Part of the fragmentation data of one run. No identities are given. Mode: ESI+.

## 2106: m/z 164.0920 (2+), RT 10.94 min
| m/z | rel. int. |
|---|---|
| 55.0551 | 41 |
| 74.0244 | 218 |
| 82.0658 | 256 |
| 83.0498 | 204 |
| 84.0450 | 84 |
| 88.0655 | 66 |
| 89.0688 | 43 |
| 100.0251 | 120 |
| 100.0761 | 366 |
| 101.0604 | 174 |
| 117.0753 | 498 |
| 117.0829 | 112 |
| 118.0791 | 98 |
| 118.0875 | 212 |
| 120.0033 | 69 |
| 128.0710 | 321 |
| 129.0546 | 100 |
| 146.0813 | 999 |
| 164.0932 | 543 |

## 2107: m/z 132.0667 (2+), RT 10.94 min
| m/z | rel. int. |
|---|---|
| 68.0503 | 333 |
| 86.0608 | 876 |
| 90.0556 | 999 |
| 132.0658 | 460 |

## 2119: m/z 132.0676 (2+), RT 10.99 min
| m/z | rel. int. |
|---|---|
| 68.0503 | 159 |
| 86.0608 | 348 |
| 90.0557 | 999 |
| 132.0660 | 191 |

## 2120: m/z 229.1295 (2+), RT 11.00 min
| m/z | rel. int. |
|---|---|
| 70.0660 | 999 |
| 114.0666 | 224 |
| 116.0710 | 70 |
| 132.0657 | 167 |

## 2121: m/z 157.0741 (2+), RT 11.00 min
| m/z | rel. int. |
|---|---|
| 83.0612 | 74 |
| 84.0643 | 138 |
| 94.0486 | 97 |
| 96.0643 | 67 |
| 110.0718 | 222 |
| 111.0755 | 999 |

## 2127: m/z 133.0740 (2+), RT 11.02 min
| m/z | rel. int. |
|---|---|
| 69.0536 | 116 |
| 86.0607 | 78 |
| 87.0641 | 292 |
| 90.0557 | 557 |
| 91.0589 | 999 |

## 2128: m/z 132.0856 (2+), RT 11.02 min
| m/z | rel. int. |
|---|---|
| 68.0503 | 90 |
| 86.0608 | 231 |
| 90.0556 | 999 |

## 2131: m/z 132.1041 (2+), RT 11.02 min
| m/z | rel. int. |
|---|---|
| 68.0503 | 98 |
| 86.0608 | 218 |
| 90.0556 | 999 |

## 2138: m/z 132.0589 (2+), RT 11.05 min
| m/z | rel. int. |
|---|---|
| 68.0503 | 59 |
| 86.0607 | 127 |
| 87.0561 | 41 |
| 90.0556 | 999 |

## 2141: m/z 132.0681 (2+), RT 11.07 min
| m/z | rel. int. |
|---|---|
| 68.0503 | 41 |
| 86.0608 | 98 |
| 90.0556 | 999 |

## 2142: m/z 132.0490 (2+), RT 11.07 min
| m/z | rel. int. |
|---|---|
| 86.0607 | 84 |
| 90.0556 | 999 |

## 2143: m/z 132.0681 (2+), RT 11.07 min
| m/z | rel. int. |
|---|---|
| 86.0607 | 98 |
| 90.0556 | 999 |

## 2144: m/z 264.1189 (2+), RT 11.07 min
| m/z | rel. int. |
|---|---|
| 90.0556 | 213 |
| 132.0769 | 670 |
| 264.1192 | 999 |

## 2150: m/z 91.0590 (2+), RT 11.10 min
| m/z | rel. int. |
|---|---|
| 66.7650 | 105 |
| 72.4203 | 119 |
| 75.7894 | 106 |
| 77.9377 | 112 |
| 78.9890 | 105 |
| 79.0754 | 98 |
| 82.5209 | 125 |
| 86.3293 | 148 |
| 86.4006 | 120 |
| 91.0588 | 999 |
| 107.8700 | 157 |

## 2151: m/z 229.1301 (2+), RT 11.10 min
| m/z | rel. int. |
|---|---|
| 70.0660 | 999 |
| 114.0666 | 142 |
| 116.0709 | 62 |
| 132.0657 | 161 |

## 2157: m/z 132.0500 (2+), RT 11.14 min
| m/z | rel. int. |
|---|---|
| 90.0557 | 999 |

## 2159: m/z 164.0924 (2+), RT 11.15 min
| m/z | rel. int. |
|---|---|
| 55.0552 | 65 |
| 57.0346 | 47 |
| 74.0245 | 195 |
| 81.0341 | 94 |
| 82.0659 | 294 |
| 83.0499 | 221 |
| 100.0763 | 460 |
| 101.0604 | 126 |
| 110.0608 | 47 |
| 111.0443 | 83 |
| 117.0748 | 177 |
| 117.0830 | 98 |
| 118.0869 | 254 |
| 128.0709 | 294 |
| 129.0547 | 129 |
| 146.0813 | 999 |
| 164.0927 | 489 |

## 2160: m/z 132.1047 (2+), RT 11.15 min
| m/z | rel. int. |
|---|---|
| 90.0557 | 999 |

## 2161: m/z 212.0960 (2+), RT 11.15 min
| m/z | rel. int. |
|---|---|
| 58.0660 | 45 |
| 59.0501 | 11 |
| 72.0816 | 45 |
| 88.0763 | 16 |
| 90.0922 | 27 |
| 123.0115 | 35 |
| 168.0692 | 9 |
| 212.0955 | 999 |

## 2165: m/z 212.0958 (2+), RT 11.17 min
| m/z | rel. int. |
|---|---|
| 58.0661 | 40 |
| 59.0501 | 10 |
| 72.0816 | 33 |
| 88.0766 | 16 |
| 90.0921 | 26 |
| 123.0114 | 26 |
| 168.0688 | 9 |
| 212.0954 | 999 |

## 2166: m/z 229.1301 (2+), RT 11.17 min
| m/z | rel. int. |
|---|---|
| 70.0660 | 999 |
| 114.0667 | 112 |
| 116.0710 | 76 |
| 132.0659 | 169 |

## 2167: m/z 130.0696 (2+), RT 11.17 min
| m/z | rel. int. |
|---|---|
| 56.0503 | 43 |
| 57.0538 | 44 |
| 83.0611 | 284 |
| 84.0581 | 167 |
| 84.0643 | 999 |
| 130.0699 | 496 |

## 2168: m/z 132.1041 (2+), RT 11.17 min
| m/z | rel. int. |
|---|---|
| 90.0556 | 999 |

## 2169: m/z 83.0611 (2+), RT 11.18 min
| m/z | rel. int. |
|---|---|
| 56.0504 | 331 |
| 66.0347 | 14 |
| 78.8855 | 15 |
| 83.0611 | 999 |

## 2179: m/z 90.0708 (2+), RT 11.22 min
| m/z | rel. int. |
|---|---|
| 58.9307 | 599 |
| 70.6918 | 546 |
| 72.5048 | 542 |
| 72.5095 | 585 |
| 75.5802 | 629 |
| 75.6208 | 590 |
| 78.8986 | 698 |
| 78.9157 | 590 |
| 78.9422 | 698 |
| 78.9839 | 873 |
| 78.9897 | 576 |
| 79.0099 | 581 |
| 79.0657 | 615 |
| 79.8805 | 575 |
| 82.4592 | 548 |
| 82.4873 | 647 |
| 82.5030 | 576 |
| 86.2379 | 616 |
| 86.2933 | 722 |
| 86.3464 | 613 |
| 86.3534 | 999 |
| 94.6551 | 540 |

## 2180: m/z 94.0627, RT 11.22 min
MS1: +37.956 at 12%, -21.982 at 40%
| m/z | rel. int. |
|---|---|
| 61.8930 | 207 |
| 82.0235 | 249 |
| 85.9205 | 378 |
| 94.0629 | 999 |

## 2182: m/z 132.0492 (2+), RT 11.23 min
| m/z | rel. int. |
|---|---|
| 90.0556 | 999 |

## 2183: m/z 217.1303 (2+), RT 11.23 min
| m/z | rel. int. |
|---|---|
| 60.0454 | 17 |
| 60.0566 | 19 |
| 70.0660 | 302 |
| 71.0500 | 48 |
| 72.0816 | 31 |
| 74.0246 | 24 |
| 88.0765 | 13 |
| 112.0763 | 14 |
| 112.0874 | 33 |
| 113.0715 | 48 |
| 114.0919 | 14 |
| 115.0874 | 45 |
| 116.0709 | 43 |
| 157.0973 | 67 |
| 158.0811 | 176 |
| 158.0933 | 23 |
| 175.1203 | 51 |
| 199.1191 | 16 |
| 200.1033 | 144 |
| 217.1299 | 999 |

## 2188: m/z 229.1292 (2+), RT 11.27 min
| m/z | rel. int. |
|---|---|
| 70.0660 | 999 |
| 114.0667 | 91 |
| 116.0710 | 76 |
| 132.0658 | 150 |

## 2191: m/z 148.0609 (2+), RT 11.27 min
| m/z | rel. int. |
|---|---|
| 70.0296 | 68 |
| 74.0067 | 171 |
| 88.0400 | 999 |
| 120.0118 | 96 |
| 148.0604 | 138 |

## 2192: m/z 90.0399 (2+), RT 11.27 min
| m/z | rel. int. |
|---|---|
| 69.4460 | 730 |
| 69.4889 | 642 |
| 72.3454 | 568 |
| 72.4152 | 925 |
| 72.4419 | 659 |
| 75.4806 | 654 |
| 75.4977 | 575 |
| 75.5297 | 715 |
| 75.5583 | 890 |
| 77.9315 | 645 |
| 78.7774 | 633 |
| 78.8496 | 999 |
| 78.8638 | 589 |
| 78.8959 | 655 |
| 82.3943 | 785 |
| 82.4265 | 605 |
| 82.4977 | 568 |
| 86.1232 | 593 |
| 86.1824 | 638 |
| 94.5876 | 738 |
| 96.2225 | 646 |
| 107.8703 | 730 |

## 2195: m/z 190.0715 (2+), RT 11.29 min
| m/z | rel. int. |
|---|---|
| 84.0451 | 515 |
| 90.0557 | 107 |
| 101.0238 | 76 |
| 102.0555 | 120 |
| 126.0552 | 165 |
| 130.0501 | 999 |
| 144.0658 | 79 |
| 144.1129 | 47 |
| 148.0605 | 231 |
| 172.0607 | 140 |

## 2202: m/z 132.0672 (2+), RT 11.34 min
| m/z | rel. int. |
|---|---|
| 86.0608 | 41 |
| 90.0556 | 999 |

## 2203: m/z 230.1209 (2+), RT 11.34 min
| m/z | rel. int. |
|---|---|
| 70.0660 | 999 |
| 71.0693 | 620 |
| 114.0668 | 52 |
| 127.0324 | 51 |
| 132.0657 | 154 |
| 133.0693 | 140 |
| 186.1064 | 69 |
| 230.1207 | 923 |

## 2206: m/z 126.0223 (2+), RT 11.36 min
| m/z | rel. int. |
|---|---|
| 108.0118 | 438 |
| 108.9958 | 19 |
| 126.0223 | 999 |

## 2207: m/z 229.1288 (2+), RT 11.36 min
| m/z | rel. int. |
|---|---|
| 70.0659 | 999 |
| 114.0665 | 43 |
| 132.0657 | 176 |

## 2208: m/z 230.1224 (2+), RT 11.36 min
| m/z | rel. int. |
|---|---|
| 70.0660 | 999 |
| 71.0693 | 623 |
| 132.0657 | 146 |
| 133.0693 | 135 |
| 186.1061 | 59 |
| 230.1209 | 916 |

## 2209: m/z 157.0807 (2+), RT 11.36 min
| m/z | rel. int. |
|---|---|
| 83.0565 | 45 |
| 83.0614 | 75 |
| 84.0644 | 121 |
| 94.0487 | 99 |
| 96.0644 | 76 |
| 110.0718 | 217 |
| 111.0754 | 999 |
| 157.0808 | 459 |

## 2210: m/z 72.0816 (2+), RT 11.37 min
| m/z | rel. int. |
|---|---|
| 55.0552 | 20 |
| 57.0582 | 6 |
| 58.9341 | 5 |
| 63.9064 | 5 |
| 66.4874 | 5 |
| 69.2277 | 6 |
| 69.2950 | 7 |
| 72.0816 | 999 |
| 75.1954 | 5 |
| 75.2430 | 5 |
| 75.3191 | 6 |
| 77.9391 | 6 |
| 78.5485 | 7 |
| 78.5770 | 5 |
| 78.6300 | 7 |
| 82.1640 | 6 |
| 85.8559 | 5 |
| 86.3608 | 6 |
| 89.8447 | 6 |

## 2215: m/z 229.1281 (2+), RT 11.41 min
| m/z | rel. int. |
|---|---|
| 70.0660 | 999 |
| 132.0657 | 193 |

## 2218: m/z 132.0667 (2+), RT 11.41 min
| m/z | rel. int. |
|---|---|
| 86.0607 | 72 |
| 90.0556 | 999 |

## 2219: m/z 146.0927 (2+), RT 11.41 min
| m/z | rel. int. |
|---|---|
| 56.0503 | 30 |
| 60.0564 | 78 |
| 69.0342 | 54 |
| 72.0816 | 18 |
| 80.0502 | 48 |
| 81.0341 | 132 |
| 82.0658 | 54 |
| 83.0499 | 98 |
| 84.0449 | 45 |
| 86.0607 | 353 |
| 87.0447 | 388 |
| 104.0712 | 120 |
| 110.0605 | 83 |
| 111.0444 | 111 |
| 111.0553 | 37 |
| 128.0708 | 156 |
| 128.0821 | 82 |
| 129.0547 | 90 |
| 129.0650 | 22 |
| 146.0925 | 999 |

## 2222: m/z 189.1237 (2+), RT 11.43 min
| m/z | rel. int. |
|---|---|
| 56.0504 | 44 |
| 84.0815 | 999 |
| 86.0608 | 57 |
| 101.1078 | 41 |
| 126.0917 | 77 |
| 129.1025 | 620 |
| 130.0864 | 168 |
| 147.1129 | 136 |
| 153.1022 | 71 |
| 171.1130 | 79 |
| 172.0970 | 104 |
| 189.1234 | 565 |

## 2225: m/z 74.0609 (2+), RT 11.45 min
| m/z | rel. int. |
|---|---|
| 56.0504 | 999 |
| 74.0609 | 256 |

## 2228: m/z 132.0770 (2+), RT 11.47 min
| m/z | rel. int. |
|---|---|
| 86.0607 | 77 |
| 90.0556 | 999 |
| 132.0769 | 929 |

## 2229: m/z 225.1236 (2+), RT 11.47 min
| m/z | rel. int. |
|---|---|
| 56.0504 | 62 |
| 67.0551 | 48 |
| 84.0815 | 999 |
| 96.0450 | 263 |
| 130.0865 | 720 |
| 225.1236 | 724 |

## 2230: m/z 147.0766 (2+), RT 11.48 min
| m/z | rel. int. |
|---|---|
| 56.0503 | 64 |
| 84.0451 | 999 |
| 88.0400 | 41 |
| 101.0716 | 56 |
| 130.0501 | 878 |
| 147.0768 | 108 |

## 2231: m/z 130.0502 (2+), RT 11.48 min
| m/z | rel. int. |
|---|---|
| 56.0505 | 61 |
| 83.0612 | 75 |
| 84.0451 | 999 |
| 84.0644 | 284 |
| 84.0813 | 63 |
| 130.0502 | 303 |

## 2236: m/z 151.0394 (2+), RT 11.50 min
| m/z | rel. int. |
|---|---|
| 53.0395 | 45 |
| 67.0549 | 46 |
| 77.0393 | 49 |
| 95.0497 | 672 |
| 105.0454 | 79 |
| 123.0444 | 999 |
| 151.0392 | 422 |

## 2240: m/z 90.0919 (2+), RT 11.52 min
| m/z | rel. int. |
|---|---|
| 70.0660 | 44 |
| 72.0816 | 999 |
| 73.0848 | 82 |
| 90.0921 | 521 |

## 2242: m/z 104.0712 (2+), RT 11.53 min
| m/z | rel. int. |
|---|---|
| 58.0659 | 270 |
| 69.0344 | 293 |
| 86.0609 | 325 |
| 87.0447 | 999 |
| 104.0708 | 192 |

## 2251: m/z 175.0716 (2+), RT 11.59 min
| m/z | rel. int. |
|---|---|
| 56.0504 | 110 |
| 68.0503 | 62 |
| 70.0660 | 199 |
| 83.0611 | 173 |
| 84.0451 | 405 |
| 102.0554 | 38 |
| 111.0557 | 134 |
| 112.0762 | 57 |
| 115.0870 | 325 |
| 116.0708 | 65 |
| 129.0663 | 220 |
| 130.0501 | 205 |
| 139.0499 | 25 |
| 139.0865 | 34 |
| 157.0610 | 494 |
| 157.0968 | 73 |
| 158.0813 | 128 |
| 175.0716 | 999 |

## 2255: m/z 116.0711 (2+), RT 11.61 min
| m/z | rel. int. |
|---|---|
| 70.0660 | 999 |
| 116.0710 | 315 |

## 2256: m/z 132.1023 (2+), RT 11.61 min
| m/z | rel. int. |
|---|---|
| 86.0608 | 113 |
| 86.0971 | 53 |
| 90.0557 | 999 |

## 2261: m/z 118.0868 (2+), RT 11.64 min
| m/z | rel. int. |
|---|---|
| 55.0551 | 97 |
| 58.0660 | 62 |
| 59.0740 | 63 |
| 72.0816 | 658 |
| 83.0394 | 28 |
| 101.0603 | 28 |
| 118.0867 | 999 |

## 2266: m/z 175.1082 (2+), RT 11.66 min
| m/z | rel. int. |
|---|---|
| 56.0504 | 211 |
| 68.0502 | 82 |
| 70.0660 | 734 |
| 71.0499 | 87 |
| 74.0244 | 44 |
| 83.0611 | 295 |
| 84.0451 | 608 |
| 102.0555 | 50 |
| 111.0556 | 204 |
| 112.0764 | 82 |
| 115.0870 | 999 |
| 116.0709 | 202 |
| 129.0662 | 332 |
| 130.0501 | 368 |
| 133.0974 | 47 |
| 139.0505 | 48 |
| 139.0865 | 98 |
| 157.0611 | 646 |
| 157.0975 | 206 |
| 158.0813 | 464 |
| 175.1075 | 217 |

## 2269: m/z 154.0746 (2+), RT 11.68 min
| m/z | rel. int. |
|---|---|
| 60.0574 | 92 |
| 89.0555 | 999 |
| 107.0659 | 315 |
| 113.0002 | 80 |
| 136.0638 | 383 |
| 154.0744 | 140 |

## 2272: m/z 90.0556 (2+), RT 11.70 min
| m/z | rel. int. |
|---|---|
| 70.0659 | 74 |
| 72.0452 | 42 |
| 72.0816 | 999 |
| 73.0849 | 45 |
| 90.0556 | 154 |

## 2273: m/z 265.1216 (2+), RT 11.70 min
| m/z | rel. int. |
|---|---|
| 73.0293 | 23 |
| 90.0556 | 107 |
| 91.0588 | 47 |
| 132.0769 | 321 |
| 133.0812 | 221 |
| 265.1222 | 999 |

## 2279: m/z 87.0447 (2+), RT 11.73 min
| m/z | rel. int. |
|---|---|
| 69.0344 | 13 |
| 70.0377 | 95 |
| 87.0448 | 999 |

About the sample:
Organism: Homo sapiens
Acquired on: Thermo Q Exactive HF hybrid Orbitrap
This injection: time: infancy; material: feces; clinical group: not peanut allergic (tolerant); chromatography: HILIC; SeQuant ZIC-pHILIC (150 x 2.1 mm,5um); allergic infant: Tolerant infant
Title: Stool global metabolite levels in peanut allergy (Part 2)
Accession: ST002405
